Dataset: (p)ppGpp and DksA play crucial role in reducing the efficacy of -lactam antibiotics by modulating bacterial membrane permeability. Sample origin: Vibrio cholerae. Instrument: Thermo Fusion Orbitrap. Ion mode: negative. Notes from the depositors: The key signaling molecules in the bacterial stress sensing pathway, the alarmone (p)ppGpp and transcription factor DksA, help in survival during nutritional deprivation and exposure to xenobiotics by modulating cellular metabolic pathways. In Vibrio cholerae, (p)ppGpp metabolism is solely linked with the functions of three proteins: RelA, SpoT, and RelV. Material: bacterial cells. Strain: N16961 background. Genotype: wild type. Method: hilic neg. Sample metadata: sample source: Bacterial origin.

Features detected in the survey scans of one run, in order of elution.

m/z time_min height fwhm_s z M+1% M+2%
776.9855 6.05 1.0e4 7 - - -
132.6069 6.05 9.8e3 19 - - -
255.1101 6.05 9.6e3 19 - - -
218.0670 6.05 9.2e3 14 - - -
136.8624 6.05 8.1e3 9 - - -
360.1415 6.05 7.2e3 7 - - -
139.0399 6.05 5.8e3 16 - - -
132.9242 6.05 5.3e3 9 - - -
617.2248 6.05 5.2e3 23 - - -
290.0884 6.08 4.6e4 7 - - -
168.0277 6.08 4.5e4 11 - - -
146.5165 6.08 4.1e4 9 - - -
145.5772 6.08 4.0e4 9 - - -
183.9707 6.08 4.0e4 11 - - -
245.9713 6.08 3.8e4 11 - - -
466.9783 6.08 3.4e4 7 - - -
132.8677 6.08 3.4e4 18 - - -
380.0949 6.08 2.7e4 9 - - -
319.9253 6.08 2.7e4 7 - - -
701.0742 6.08 2.5e4 9 - - -
504.9343 6.08 2.4e4 7 - - -
591.9762 6.08 2.4e4 9 - - -
133.0331 6.08 2.3e4 9 - - -
171.0298 6.08 2.2e4 9 - - -
211.0014 6.08 2.1e4 11 - - -
455.0975 6.08 1.9e4 11 - - -
244.0140 6.08 1.8e4 11 - - -
230.0074 6.08 1.8e4 11 - - -
201.9813 6.08 1.5e4 7 - - -
127.0399 6.08 1.4e4 14 - - -
298.0700 6.08 1.4e4 7 - - -
337.0632 6.08 1.4e4 9 - - -
134.8660 6.08 1.3e4 11 - - -
227.9607 6.08 1.2e4 7 - - -
274.0571 6.08 1.0e4 7 - - -
133.4233 6.08 1.0e4 12 - - -
186.0407 6.08 9.9e3 11 - - -
125.0243 6.08 8.0e3 14 - - -
189.0404 6.08 6.4e3 7 - - -
214.0334 6.08 5.9e3 9 - - -
546.0649 6.08 5.8e3 7 - - -
125.8999 6.08 5.7e3 7 - - -
265.1481 6.08 5.7e3 23 - - -
374.1571 6.08 5.5e3 9 - - -
146.0617 6.11 4.2e4 11 - - -
146.0666 6.11 3.6e4 12 - - -
260.0889 6.11 3.2e4 9 - - -
88.9879 6.11 3.0e4 28 - - -
344.0404 6.11 3.0e4 9 - - -
228.0489 6.11 2.9e4 12 - - -
603.0042 6.11 2.4e4 7 - - -
716.0749 6.11 1.9e4 9 - - -
265.9954 6.11 1.6e4 7 - - -
215.1037 6.11 1.5e4 7 - - -
146.1496 6.11 1.4e4 7 - - -
129.0323 6.11 1.3e4 7 - - -
574.0599 6.11 1.3e4 11 - - -
133.0280 6.11 9.5e3 19 - - -
522.0724 6.11 8.5e3 9 - - -
98.9557 6.11 7.7e3 7 - - -
215.9606 6.11 7.7e3 7 - - -
493.1093 6.14 4.1e4 9 - - -
354.0000 6.14 3.3e4 11 - - -
156.0665 6.14 2.8e4 11 - - -
620.0540 6.14 2.7e4 7 - - -
205.0354 6.14 2.4e4 23 - - -
687.1074 6.14 2.2e4 9 - - -
246.0174 6.14 1.9e4 34 - - -
508.0379 6.14 1.7e4 9 - - -
541.0249 6.14 1.6e4 9 - - -
481.9794 6.14 1.4e4 9 - - -
459.6837 6.14 1.3e4 7 - - -
539.0090 6.14 8.7e3 7 - - -
376.0655 6.14 7.8e3 9 - - -
332.0474 6.14 6.9e3 11 - - -
94.0660 6.14 5.9e3 11 - - -
614.6418 6.17 4.9e4 7 2 43 -
303.0124 6.17 2.3e4 9 - - -
274.1047 6.17 1.8e4 9 - - -
393.9716 6.17 1.8e4 11 - - -
444.0234 6.17 1.8e4 9 - - -
511.1072 6.17 1.8e4 9 - - -
569.0211 6.17 1.5e4 9 - - -
588.0753 6.17 1.5e4 14 - - -
271.0938 6.17 1.3e4 7 - - -
414.0213 6.17 1.3e4 11 - - -
142.0508 6.17 1.2e4 12 - - -
306.9298 6.17 1.2e4 7 - - -
470.0820 6.17 1.1e4 7 - - -
241.0944 6.17 1.1e4 12 - - -
216.0280 6.17 1.0e4 9 - - -
391.9558 6.17 1.0e4 7 - - -
169.8770 6.17 9.7e3 28 - - -
340.0417 6.17 8.2e3 7 - - -
518.0698 6.20 4.7e4 7 - - -
341.0047 6.20 4.1e4 7 - - -
419.9886 6.20 4.0e4 9 1 21 29
495.0425 6.20 3.2e4 9 - - -
347.0531 6.20 3.2e4 12 - - -
343.0203 6.20 2.9e4 9 - - -
